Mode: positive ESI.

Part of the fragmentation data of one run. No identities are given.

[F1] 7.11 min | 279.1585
105.070:30 109.065:29 119.085:31 131.085:30 133.101:27 135.080:27 145.101:36 149.096:27 159.080:29 159.117:32 173.096:29 173.132:31 177.091:40 187.112:33 201.127:41 215.143:28 219.103:30 219.138:93 233.153:45 243.137:29 261.148:71 279.158:100

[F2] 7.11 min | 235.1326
105.070:7 119.085:8 131.085:5 133.101:7 147.080:6 147.117:9 151.075:11 157.101:6 161.096:8 161.132:5 171.117:5 175.075:10 175.112:16 176.047:14 177.091:68 179.070:20 189.091:5 189.127:12 193.122:6 203.106:5 217.122:13 235.132:100

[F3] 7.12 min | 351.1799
93.070:34 95.085:36 101.060:78 105.070:34 107.085:36 119.085:45 133.101:34 135.080:34 145.101:40 157.101:35 159.117:36 161.096:35 171.117:35 185.132:34 269.153:36 273.148:43 287.163:66 305.174:41 315.158:46 333.169:88 333.206:43 351.179:100

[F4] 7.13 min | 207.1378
85.028:12 93.070:18 105.070:19 107.085:36 109.065:22 109.101:65 119.085:31 121.101:25 123.080:28 123.117:14 133.101:15 147.080:22 147.117:64 149.096:25 151.075:79 161.096:14 161.132:28 165.127:70 171.117:13 179.143:29 189.127:63 207.138:100

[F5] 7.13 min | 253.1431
95.086:10 107.085:15 109.065:11 109.101:14 119.086:14 123.080:11 125.096:17 133.101:15 137.096:11 139.075:20 147.117:14 151.075:13 161.096:16 175.111:18 179.106:23 189.127:11 193.086:16 193.122:25 207.138:17 221.117:21 235.133:28 253.143:100

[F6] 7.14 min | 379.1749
93.070:35 95.049:32 107.085:36 109.065:45 119.085:30 121.101:31 133.101:30 135.081:32 145.101:30 157.101:31 161.096:39 171.116:31 255.138:35 269.153:30 297.148:30 301.143:42 315.158:46 319.153:39 333.170:35 343.191:42 361.161:63 379.173:100

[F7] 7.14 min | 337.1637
107.085:40 109.065:34 119.085:42 123.080:38 133.101:36 151.075:48 157.101:34 159.117:35 171.116:39 175.111:40 217.122:44 227.143:35 231.137:47 235.133:95 245.153:40 259.133:42 273.148:62 291.158:39 301.142:42 319.153:85 319.190:41 337.163:100

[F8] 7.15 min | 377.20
81.070:26 93.070:25 95.049:22 105.070:27 107.085:30 119.085:30 135.080:23 145.101:32 157.101:23 171.117:24 183.117:22 199.111:22 225.127:22 285.148:25 299.163:29 313.179:31 331.157:23 331.186:23 341.175:30 359.147:26 359.185:47 377.195:100

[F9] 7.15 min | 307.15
99.044:30 107.085:33 109.065:34 111.080:30 119.085:31 145.101:35 151.075:58 159.117:36 173.096:29 187.111:34 189.127:36 201.127:31 229.122:32 231.138:74 243.137:32 247.131:31 249.148:46 261.148:34 271.169:38 289.143:50 289.179:73 307.153:100

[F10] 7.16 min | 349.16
105.070:26 107.085:30 119.085:28 121.101:23 123.080:24 133.101:27 145.101:24 157.101:29 159.116:23 171.117:22 197.132:22 243.138:24 257.153:23 271.134:25 285.148:37 285.184:27 303.158:34 313.142:24 313.179:34 331.153:52 331.190:46 349.163:100

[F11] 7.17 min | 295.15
83.049:37 105.070:40 107.085:63 109.065:42 111.044:62 119.085:42 157.101:39 161.096:46 175.111:50 189.126:41 203.106:56 214.159:100 217.122:63 221.116:41 229.182:71 231.138:61 231.179:54 235.132:52 249.148:46 251.115:60 277.143:74 295.152:99

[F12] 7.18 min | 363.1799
81.070:17 93.070:17 105.070:20 107.086:17 119.085:22 121.101:18 133.101:18 145.101:19 157.101:19 161.096:18 197.132:17 239.143:17 257.153:21 271.169:18 281.154:19 285.149:24 299.164:47 303.159:22 317.175:30 327.159:29 345.170:61 363.179:100

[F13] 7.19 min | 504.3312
81.034:3 81.070:4 82.065:3 91.054:3 93.070:6 107.086:2 109.065:3 110.096:100 135.080:2 150.128:3 430.331:7 458.325:2 468.312:2 486.321:32 504.332:100

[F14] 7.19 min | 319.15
105.070:18 107.085:23 119.085:19 131.085:17 133.101:21 135.080:19 145.101:20 157.101:24 159.116:20 171.117:22 199.111:22 213.127:22 227.143:21 231.137:18 255.138:23 259.132:19 273.148:29 273.185:22 283.169:20 301.143:36 301.179:35 319.153:100

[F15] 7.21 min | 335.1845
93.070:18 107.085:25 109.064:18 119.085:24 133.101:19 145.101:25 157.101:19 159.116:18 161.096:22 173.096:23 187.111:22 215.107:18 229.122:19 243.137:22 257.153:23 271.168:28 289.143:18 289.179:26 299.163:32 317.137:27 317.174:55 335.184:100

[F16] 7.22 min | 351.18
93.070:29 95.085:26 107.085:35 109.065:28 119.085:37 121.101:32 133.101:29 145.101:29 157.101:28 159.116:30 161.096:30 187.112:32 213.128:27 269.153:27 273.148:42 287.164:54 305.174:32 315.158:48 315.195:27 319.123:34 333.169:63 351.179:100

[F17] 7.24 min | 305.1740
107.085:15 109.065:32 119.085:15 133.101:15 145.101:15 151.075:29 157.101:17 159.117:20 161.096:15 171.117:15 173.096:21 185.132:15 201.127:16 227.143:20 241.158:16 245.153:29 259.168:25 263.163:26 269.153:16 287.128:15 287.164:53 305.174:100

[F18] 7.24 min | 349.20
93.070:33 107.085:29 109.065:29 119.085:41 133.101:30 145.101:33 157.101:36 159.116:33 171.116:31 173.096:29 187.111:33 243.138:29 257.153:37 271.133:32 285.148:48 285.184:34 303.159:49 313.142:31 313.179:48 331.153:63 331.190:78 349.200:100

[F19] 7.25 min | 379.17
81.070:34 85.065:31 93.070:31 105.070:33 107.085:40 119.085:41 123.080:33 133.101:32 135.080:37 145.101:33 149.096:33 171.116:32 173.096:36 241.122:31 255.138:31 269.154:30 301.142:30 315.158:42 343.154:34 361.162:60 361.203:38 379.172:100

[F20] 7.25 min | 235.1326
105.070:22 107.085:18 119.085:25 131.085:17 133.101:27 145.101:17 147.080:23 147.116:23 151.075:18 157.101:19 161.096:22 171.116:18 175.075:51 175.111:48 179.070:32 189.091:16 189.127:36 193.122:28 207.101:17 217.087:17 217.122:50 235.132:100

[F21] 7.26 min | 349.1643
93.070:20 107.085:22 119.086:21 133.101:21 145.101:25 149.096:21 157.101:22 159.117:25 171.117:20 173.096:21 183.117:22 215.107:20 243.138:25 271.169:22 285.148:29 285.184:30 303.158:36 313.142:24 313.179:34 331.153:41 331.190:58 349.163:100

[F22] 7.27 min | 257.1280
119.085:5 147.080:4 161.096:4 165.091:5 179.106:6 184.112:7 197.081:5 200.094:10 201.139:9 212.107:19 212.200:15 213.065:6 214.111:5 227.081:5 228.089:39 229.098:35 229.133:58 239.120:5 240.102:7 241.096:8 242.105:55 257.129:100

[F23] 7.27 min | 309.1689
107.085:38 109.065:43 119.085:42 121.065:48 161.096:43 171.116:37 175.112:42 189.091:44 203.106:43 217.086:49 217.122:47 231.101:78 231.138:54 245.153:51 249.149:39 263.127:46 263.164:43 273.148:49 277.143:45 291.122:51 291.159:79 309.169:100

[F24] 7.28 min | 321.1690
83.049:26 105.070:21 107.085:38 109.065:20 121.101:21 125.096:26 145.101:25 149.096:21 157.101:22 171.116:21 173.096:20 173.132:21 187.112:20 201.127:21 215.107:20 243.138:28 257.153:41 261.148:38 275.164:35 285.148:32 303.158:68 321.169:100

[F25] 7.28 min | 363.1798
105.070:17 107.086:21 109.065:17 109.101:15 119.085:18 133.101:17 145.101:17 157.101:18 161.096:16 187.111:16 197.132:16 239.143:16 257.153:19 271.169:18 285.147:22 299.163:30 303.158:16 317.174:24 327.158:32 345.169:48 345.207:16 363.178:100

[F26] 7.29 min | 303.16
93.070:13 105.070:16 119.085:15 145.101:16 157.101:20 159.080:13 159.117:14 169.101:14 171.116:13 173.096:17 197.132:16 201.127:15 211.111:17 215.143:16 225.127:15 239.142:14 243.137:23 257.153:35 261.149:14 285.148:39 285.184:20 303.158:100

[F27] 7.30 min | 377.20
83.049:34 93.070:66 95.049:41 95.085:42 105.070:35 107.085:47 109.065:41 119.085:49 121.101:38 133.101:34 135.080:44 145.101:35 157.101:38 159.080:36 161.096:38 171.116:44 173.095:36 299.163:49 313.179:56 331.190:37 341.174:42 359.184:100

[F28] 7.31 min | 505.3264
98.095:3 177.091:4 230.190:3 248.200:4 330.229:3 365.244:2 389.279:7 425.316:5 451.295:3 469.305:37 487.316:100 505.327:76

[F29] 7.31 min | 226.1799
79.054:6 81.070:24 83.086:21 93.070:11 95.085:24 97.065:8 97.101:16 100.076:7 107.085:22 111.080:7 117.057:8 121.101:17 124.112:8 135.117:5 138.127:7 163.148:33 173.132:8 180.174:73 181.158:12 198.185:9 208.169:10 226.180:100

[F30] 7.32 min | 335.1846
93.070:33 95.085:30 107.086:40 109.065:30 119.086:37 133.101:30 145.101:37 149.096:33 157.101:32 159.117:33 161.096:30 171.116:36 187.111:35 215.106:32 243.137:38 257.153:39 271.169:50 289.179:42 299.164:50 317.138:34 317.174:71 335.184:100

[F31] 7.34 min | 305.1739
107.085:7 109.065:10 149.096:7 157.101:8 159.117:9 161.096:7 173.096:100 187.112:9 191.106:8 195.101:7 201.127:18 205.122:8 219.138:7 227.143:12 229.122:12 241.158:7 245.153:33 247.132:12 259.169:12 269.153:9 287.164:25 305.174:45

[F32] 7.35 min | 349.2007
93.070:29 95.085:28 109.065:31 119.085:36 133.101:28 145.101:30 151.075:34 157.101:31 159.117:30 171.116:28 187.112:28 229.122:34 243.138:34 257.153:32 285.148:49 285.184:36 303.158:43 313.142:32 313.179:35 331.153:58 331.190:63 349.200:100

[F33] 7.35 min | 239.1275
83.086:63 93.070:25 107.085:50 109.101:47 111.080:40 119.085:31 123.080:31 125.096:27 133.101:36 137.096:27 147.080:23 151.111:26 153.091:24 161.096:51 163.075:24 165.091:61 179.106:100 181.086:35 197.117:40 207.101:43 221.116:27 239.126:70

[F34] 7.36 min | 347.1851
105.070:16 107.085:21 119.085:17 133.101:16 135.080:14 145.101:17 157.101:18 159.080:14 159.117:16 161.096:15 171.117:18 173.096:14 199.112:15 241.122:17 269.153:20 283.169:28 287.164:14 301.179:22 311.163:20 329.137:18 329.174:46 347.184:100

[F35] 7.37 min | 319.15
105.070:18 109.065:18 111.044:24 119.085:24 131.085:19 133.101:18 145.101:21 149.096:20 157.101:20 159.117:21 171.117:31 185.132:24 189.091:26 213.127:26 227.143:21 255.138:25 259.132:23 273.148:29 283.168:20 301.143:36 301.179:36 319.153:100

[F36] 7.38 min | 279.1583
105.070:16 107.085:21 109.065:18 131.085:16 135.080:18 145.101:24 159.080:18 159.117:20 173.096:17 173.132:22 175.111:16 177.091:18 187.111:20 201.090:18 201.127:22 215.143:18 219.101:18 219.138:29 233.153:31 243.138:20 261.148:46 279.158:100

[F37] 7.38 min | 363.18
95.049:22 95.085:21 107.085:32 109.065:21 119.086:29 121.101:20 145.101:23 147.080:24 157.101:28 159.117:22 161.096:23 257.153:20 271.169:23 281.153:25 285.148:29 299.164:48 303.159:25 317.174:41 327.159:37 345.169:71 345.206:23 363.178:100

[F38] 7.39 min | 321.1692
83.049:29 95.085:23 107.085:37 109.065:22 119.085:25 121.101:21 125.096:28 145.101:30 159.117:31 171.116:23 173.096:20 173.132:21 215.143:26 243.138:31 257.153:35 261.148:35 275.164:39 285.148:28 285.184:21 303.158:71 303.194:26 321.168:100

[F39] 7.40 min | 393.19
81.070:24 93.070:31 95.086:22 107.085:28 109.064:20 109.101:24 119.085:25 121.101:26 123.080:28 133.101:23 135.080:20 145.101:27 149.096:21 161.096:20 171.117:20 229.122:21 329.174:21 357.169:22 357.204:20 361.164:22 375.179:41 393.188:100

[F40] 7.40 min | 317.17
81.070:14 95.049:14 105.070:16 107.085:20 109.065:15 119.085:19 123.080:14 145.101:18 147.080:16 157.101:18 161.096:14 171.117:17 183.116:15 197.132:18 211.112:15 211.148:14 257.152:22 271.169:29 281.153:20 299.127:18 299.163:42 317.174:100

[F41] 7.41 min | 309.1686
95.085:34 107.085:41 109.065:41 119.085:35 123.080:40 133.101:35 145.101:34 157.101:31 161.096:31 171.116:32 175.111:34 189.090:31 193.086:43 217.122:38 231.137:50 245.153:45 263.163:34 273.147:43 277.143:55 291.158:58 291.194:34 309.168:100

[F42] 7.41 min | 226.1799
81.070:1 83.086:2 84.960:2 95.085:2 107.085:1 108.089:2 109.064:1 110.096:4 121.101:1 122.104:2 123.080:1 138.091:4 143.997:2 150.100:2 162.007:3 165.127:1 180.174:13 190.131:1 198.185:3 208.142:2 208.169:48 226.180:100

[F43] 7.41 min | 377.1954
93.070:21 95.085:19 105.070:20 107.085:23 109.065:22 119.086:19 121.101:19 133.101:23 135.080:19 145.101:26 149.096:25 157.101:21 159.080:20 159.117:18 171.116:21 173.096:21 299.163:22 313.179:27 331.186:19 341.174:34 359.184:40 377.194:100

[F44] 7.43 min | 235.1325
83.049:12 105.070:15 107.085:12 119.085:18 131.085:10 133.101:15 147.080:15 147.117:19 149.096:14 151.075:22 157.101:12 161.096:16 161.132:11 171.116:13 175.075:33 175.111:39 177.091:12 179.070:100 189.127:35 193.122:18 217.122:44 235.132:75

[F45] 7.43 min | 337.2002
95.085:17 97.028:31 107.085:19 109.065:17 109.101:15 119.085:15 123.080:17 145.101:19 151.075:38 159.117:16 175.111:17 189.127:19 207.137:17 217.122:18 235.133:88 259.133:19 273.148:17 291.158:19 301.179:22 319.153:31 319.190:20 337.200:100

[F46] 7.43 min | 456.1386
81.070:2 93.070:3 107.085:3 109.101:3 121.101:3 133.101:3 135.080:3 145.101:3 157.101:3 161.096:3 173.096:2 229.182:8 256.206:99 314.211:18 329.234:100 343.154:3 361.164:3 375.181:3 389.157:3 407.165:4 421.179:3 447.344:2

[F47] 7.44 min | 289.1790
83.049:12 109.065:7 119.085:7 121.101:7 133.101:7 135.080:18 145.101:7 149.096:100 171.116:7 173.096:8 177.091:7 185.132:7 187.111:7 213.127:13 229.122:7 229.158:9 231.138:20 243.137:8 243.174:7 271.133:6 271.169:18 289.179:37

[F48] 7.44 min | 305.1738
95.085:16 107.086:15 109.065:19 119.085:18 145.101:20 157.101:23 159.117:20 161.096:19 171.116:19 185.132:20 199.111:16 199.147:15 201.127:15 203.106:17 227.143:16 241.158:20 245.153:25 259.169:36 269.153:22 287.128:15 287.163:53 305.174:100

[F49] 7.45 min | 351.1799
93.070:38 107.085:48 109.065:37 109.101:38 119.085:39 121.065:49 133.101:39 135.080:36 145.101:40 157.101:35 159.117:36 161.096:38 163.075:41 171.117:37 185.132:35 273.148:40 287.163:47 315.158:44 315.195:37 333.169:72 333.206:43 351.178:100

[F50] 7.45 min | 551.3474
81.070:1 93.070:3 95.085:4 105.070:4 107.086:2 119.086:1 121.102:2 123.081:4 131.086:3 138.091:3 149.096:2 151.076:2 152.106:8 157.102:2 161.096:2 285.196:5 303.206:30 453.275:5 471.285:28 507.358:3 533.340:4 551.348:100

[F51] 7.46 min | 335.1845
95.085:25 101.060:57 107.085:29 109.065:27 119.085:30 121.101:27 123.080:26 133.101:26 135.081:27 145.101:27 159.117:35 161.096:33 171.116:26 187.112:25 243.137:29 257.153:30 271.169:41 289.179:31 299.163:45 317.138:28 317.174:74 335.184:100

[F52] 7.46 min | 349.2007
95.085:26 107.085:29 119.085:35 121.101:26 145.101:33 151.075:30 159.117:29 161.096:28 171.116:28 229.123:25 243.137:30 257.154:28 271.169:32 285.148:31 285.185:33 289.143:26 303.158:34 313.142:26 313.179:39 331.153:58 331.190:70 349.200:100

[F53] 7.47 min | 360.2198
81.070:36 93.070:11 95.085:45 105.070:11 107.085:10 119.085:24 123.080:8 133.101:16 135.117:18 137.132:100 140.107:7 158.117:13 161.132:55 179.143:45 190.144:8 279.123:8 293.138:13 301.147:9 311.148:12 324.252:9 342.265:9 360.216:8

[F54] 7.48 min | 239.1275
83.049:13 105.033:100 105.070:7 107.085:11 109.101:12 111.080:8 119.085:12 133.101:13 135.080:10 137.096:7 151.112:9 153.091:8 161.096:15 163.075:97 175.111:8 179.106:31 181.086:22 193.122:13 197.117:28 207.101:8 221.117:14 239.127:34

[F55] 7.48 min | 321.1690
105.070:21 107.085:24 109.065:20 119.085:25 145.101:24 157.101:18 159.116:20 171.116:20 173.096:20 175.112:18 187.111:23 191.106:19 201.126:19 215.143:23 243.137:33 257.153:33 261.148:27 275.164:34 285.148:29 303.158:67 303.193:20 321.168:100

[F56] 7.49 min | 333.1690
93.070:19 105.070:17 107.085:23 109.065:18 119.085:21 121.101:18 133.101:20 145.101:21 157.101:22 159.117:18 171.117:22 213.127:17 227.143:22 255.138:20 269.153:31 273.148:23 287.163:33 297.148:18 297.184:20 315.159:48 315.195:26 333.168:100

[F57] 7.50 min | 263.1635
105.070:6 107.085:6 119.085:10 133.101:8 135.080:6 143.085:5 147.080:12 157.101:8 159.117:8 161.096:13 175.111:6 185.096:5 185.132:6 189.091:10 189.127:5 203.106:9 203.143:12 207.101:8 217.122:6 245.117:8 245.153:16 263.163:100

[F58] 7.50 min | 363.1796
95.085:19 107.085:27 109.101:18 119.085:21 133.101:18 135.080:25 145.101:20 157.101:23 159.116:18 161.096:17 187.111:17 243.137:18 257.153:18 271.169:18 281.153:18 285.148:28 299.163:38 317.174:29 327.158:29 345.168:49 345.206:23 363.178:100

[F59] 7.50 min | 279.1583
105.070:19 107.085:18 119.085:24 135.080:19 145.101:24 149.023:20 159.080:20 159.117:25 163.075:18 173.096:19 173.132:22 177.091:20 187.111:23 201.127:29 215.143:19 219.101:21 219.137:37 233.153:39 243.138:20 247.132:18 261.148:56 279.158:100

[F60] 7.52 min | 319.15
93.070:18 95.085:17 107.085:23 109.065:17 119.085:19 121.065:16 123.080:16 145.101:18 157.101:19 171.117:21 185.132:18 213.127:22 241.122:16 255.137:19 255.174:17 259.132:22 273.149:21 273.183:19 283.169:21 301.143:33 301.179:39 319.152:100

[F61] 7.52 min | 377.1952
81.070:20 93.070:26 95.049:22 105.070:27 107.085:36 109.065:23 119.085:31 123.080:23 133.101:22 145.101:22 161.096:22 171.116:23 173.096:21 215.106:20 295.169:21 299.164:20 313.179:30 331.189:20 341.174:34 359.147:22 359.185:46 377.194:100

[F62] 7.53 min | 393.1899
81.070:29 93.070:42 95.085:35 107.085:36 109.065:30 119.085:37 123.080:31 125.059:30 133.101:40 135.080:33 139.075:34 145.101:30 159.116:30 163.111:29 171.117:31 173.096:30 185.096:29 269.153:30 315.158:32 329.174:50 375.179:58 393.187:100

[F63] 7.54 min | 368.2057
107.085:16 109.065:17 121.101:18 227.143:20 245.153:18 255.137:20 259.133:16 259.168:28 269.152:18 273.148:28 287.163:51 291.158:21 301.143:19 305.174:53 315.158:34 315.195:23 319.153:46 333.169:96 333.205:26 351.142:16 351.180:100 368.209:23
